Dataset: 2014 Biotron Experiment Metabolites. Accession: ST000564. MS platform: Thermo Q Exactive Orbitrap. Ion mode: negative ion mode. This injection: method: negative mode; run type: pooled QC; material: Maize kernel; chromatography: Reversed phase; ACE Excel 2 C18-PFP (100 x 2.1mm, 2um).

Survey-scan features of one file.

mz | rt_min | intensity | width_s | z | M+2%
90.0092 | 0.04 | 3.7e6 | 3 | - | -
116.0253 | 0.05 | 4.3e6 | 2 | - | -
92.0250 | 0.05 | 1.4e6 | 3 | - | -
130.0410 | 0.05 | 1.2e6 | 2 | - | -
140.0253 | 0.05 | 7.9e5 | 2 | - | -
128.0252 | 0.05 | 7.5e5 | 2 | - | -
143.0361 | 0.05 | 5.5e5 | 3 | - | -
120.0203 | 0.06 | 1.4e6 | 3 | - | -
155.0361 | 0.06 | 6.6e5 | 3 | - | -
119.0249 | 0.06 | 5.1e5 | 3 | - | -
118.0159 | 0.06 | 4.8e7 | 1 | - | -
127.0262 | 0.06 | 1.9e7 | 1 | - | -
117.0207 | 0.06 | 1.5e7 | 1 | - | -
93.0202 | 0.06 | 1.4e7 | 1 | - | -
136.0264 | 0.06 | 1.4e7 | 1 | - | -
90.0093 | 0.06 | 1.2e7 | 1 | - | -
151.0372 | 0.06 | 1.1e7 | 1 | - | -
142.0157 | 0.06 | 7.0e6 | 1 | - | -
160.0375 | 0.06 | 6.8e6 | 1 | - | -
112.0151 | 0.06 | 6.5e6 | 1 | - | -
107.0360 | 0.06 | 5.9e6 | 1 | - | -
161.0218 | 0.06 | 5.8e6 | 1 | - | -
108.0313 | 0.06 | 5.7e6 | 1 | - | -
94.0042 | 0.06 | 5.2e6 | 1 | - | -
145.0269 | 0.06 | 5.2e6 | 1 | - | -
132.0317 | 0.06 | 5.2e6 | 1 | - | -
135.0425 | 0.06 | 4.5e6 | 1 | - | -
137.0106 | 0.06 | 4.4e6 | 1 | - | -
111.0310 | 0.06 | 4.0e6 | 1 | - | -
120.0316 | 0.06 | 3.8e6 | 1 | - | -
150.0421 | 0.06 | 3.7e6 | 1 | - | -
160.0264 | 0.06 | 3.3e6 | 1 | - | -
175.0370 | 0.06 | 3.1e6 | 1 | - | -
128.0109 | 0.06 | 3.1e6 | 1 | - | -
159.0422 | 0.06 | 2.8e6 | 1 | - | -
185.0327 | 0.06 | 2.6e6 | 1 | - | -
131.0362 | 0.06 | 2.5e6 | 2 | 1 | 2
135.0313 | 0.06 | 2.4e6 | 1 | - | -
174.0532 | 0.06 | 2.3e6 | 1 | - | -
109.0154 | 0.06 | 2.3e6 | 1 | - | -
144.0314 | 0.06 | 2.2e6 | 1 | - | -
121.0155 | 0.06 | 2.1e6 | 1 | - | -
154.0371 | 0.06 | 2.1e6 | 1 | - | -
141.0206 | 0.06 | 2.1e6 | 3 | 1 | -
151.0261 | 0.06 | 2.0e6 | 1 | - | -
108.0201 | 0.06 | 2.0e6 | 1 | - | -
163.0372 | 0.06 | 2.0e6 | 1 | - | -
146.0108 | 0.06 | 1.9e6 | 1 | - | -
133.0270 | 0.06 | 1.9e6 | 1 | - | -
145.0157 | 0.06 | 1.8e6 | 1 | - | -
169.0479 | 0.06 | 1.7e6 | 1 | - | -
155.0212 | 0.06 | 1.7e6 | 1 | - | -
106.0408 | 0.06 | 1.7e6 | 2 | 1 | -
156.0314 | 0.06 | 1.6e6 | 1 | - | -
134.0471 | 0.06 | 1.4e6 | 1 | - | -
162.0422 | 0.06 | 1.4e6 | 1 | - | -
184.0376 | 0.06 | 1.4e6 | 1 | - | -
123.0313 | 0.06 | 1.4e6 | 1 | - | -
146.0472 | 0.06 | 1.4e6 | 1 | - | -
147.0425 | 0.06 | 1.4e6 | 1 | - | -
126.0309 | 0.06 | 1.3e6 | 1 | - | -
159.0312 | 0.06 | 1.3e6 | 1 | - | -
169.0266 | 0.06 | 1.2e6 | 1 | - | -
174.0419 | 0.06 | 1.2e6 | 1 | - | -
122.0359 | 0.06 | 1.1e6 | 1 | - | -
148.0266 | 0.06 | 1.1e6 | 1 | - | -
121.0519 | 0.06 | 1.1e6 | 1 | - | -
187.0374 | 0.06 | 1.1e6 | 1 | - | -
124.0153 | 0.06 | 9.9e5 | 1 | - | -
119.0363 | 0.06 | 9.6e5 | 1 | - | -
125.0467 | 0.06 | 9.4e5 | 1 | - | -
158.0471 | 0.06 | 9.4e5 | 1 | - | -
183.0423 | 0.06 | 9.2e5 | 1 | - | -
171.0422 | 0.06 | 9.1e5 | 1 | - | -
163.0259 | 0.06 | 8.9e5 | 1 | - | -
83.0245 | 0.06 | 8.8e5 | 12 | - | -
110.0359 | 0.06 | 8.7e5 | 1 | - | -
149.0580 | 0.06 | 8.6e5 | 1 | - | -
133.0157 | 0.06 | 8.4e5 | 1 | - | -
134.0360 | 0.06 | 8.3e5 | 1 | - | -
132.0202 | 0.06 | 8.2e5 | 1 | - | -
122.0471 | 0.06 | 8.0e5 | 1 | - | -
187.0485 | 0.06 | 8.0e5 | 1 | - | -
161.0582 | 0.06 | 7.8e5 | 1 | - | -
147.0311 | 0.06 | 7.6e5 | 1 | - | -
186.0533 | 0.06 | 7.4e5 | 1 | - | -
149.0469 | 0.06 | 7.3e5 | 1 | - | -
180.0165 | 0.06 | 7.3e5 | 1 | - | -
173.0579 | 0.06 | 7.3e5 | 1 | - | -
198.0533 | 0.06 | 6.9e5 | 1 | - | -
124.0265 | 0.06 | 6.6e5 | 1 | - | -
82.0406 | 0.06 | 6.5e5 | 1 | - | -
167.0210 | 0.06 | 6.3e5 | 1 | - | -
109.9995 | 0.06 | 6.3e5 | 1 | - | -
144.0203 | 0.06 | 6.1e5 | 2 | - | -
184.0264 | 0.06 | 5.9e5 | 1 | - | -
138.0308 | 0.06 | 5.8e5 | 1 | - | -
138.0420 | 0.06 | 5.8e5 | 1 | - | -
170.0473 | 0.06 | 5.8e5 | 1 | - | -
150.0308 | 0.06 | 5.7e5 | 1 | - | -
